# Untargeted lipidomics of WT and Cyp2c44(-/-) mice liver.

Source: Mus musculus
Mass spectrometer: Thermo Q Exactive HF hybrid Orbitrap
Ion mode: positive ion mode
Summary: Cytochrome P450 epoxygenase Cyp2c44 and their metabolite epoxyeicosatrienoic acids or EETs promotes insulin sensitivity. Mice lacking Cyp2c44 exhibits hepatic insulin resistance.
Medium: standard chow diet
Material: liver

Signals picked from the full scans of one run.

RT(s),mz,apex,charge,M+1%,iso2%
2,239.1500,1.2e6,-,-,-
2,240.1592,1.2e6,-,-,-
13,205.1584,5.7e6,-,-,-
13,263.1639,3.3e6,-,-,-
13,237.1483,2.4e6,-,-,-
13,227.1276,2.1e6,-,-,-
13,242.1748,1.9e6,-,-,-
13,267.1588,1.7e6,-,-,-
13,219.1378,1.6e6,-,-,-
13,241.2159,1.5e6,-,-,-
13,226.1516,1.3e6,-,-,-
14,260.2087,1.1e6,-,-,-
19,249.1846,1.0e6,-,-,-
20,255.1590,1.1e6,-,-,-
20,264.2400,2.6e6,-,-,-
20,239.2004,1.4e6,-,-,-
22,237.2211,3.6e6,-,-,-
22,312.2528,1.1e6,-,-,-
24,239.1277,1.6e6,-,-,-
24,280.2349,1.3e6,-,-,-
24,285.2058,1.3e6,-,-,-
24,245.1897,1.1e6,-,-,-
25,227.2003,1.9e6,1,17,-
25,277.2161,1.1e6,-,-,-
26,285.2783,4.5e6,-,-,-
26,324.2894,2.4e6,-,-,-
26,256.2633,1.7e6,-,-,-
27,217.1584,2.1e6,-,-,-
27,231.2105,1.3e6,-,-,-
28,239.2367,9.4e6,1,18,-
28,265.2523,7.1e6,1,19,-
28,247.2418,1.1e6,-,-,-
28,299.2935,2.4e6,-,-,-
28,274.2737,2.2e6,1,17,-
28,317.3047,2.2e6,1,22,-
28,233.1898,1.2e6,-,-,-
28,279.1589,1.1e6,-,-,-
29,207.1377,1.0e7,-,-,-
29,209.1533,9.4e6,-,-,-
29,225.1483,8.9e6,-,-,-
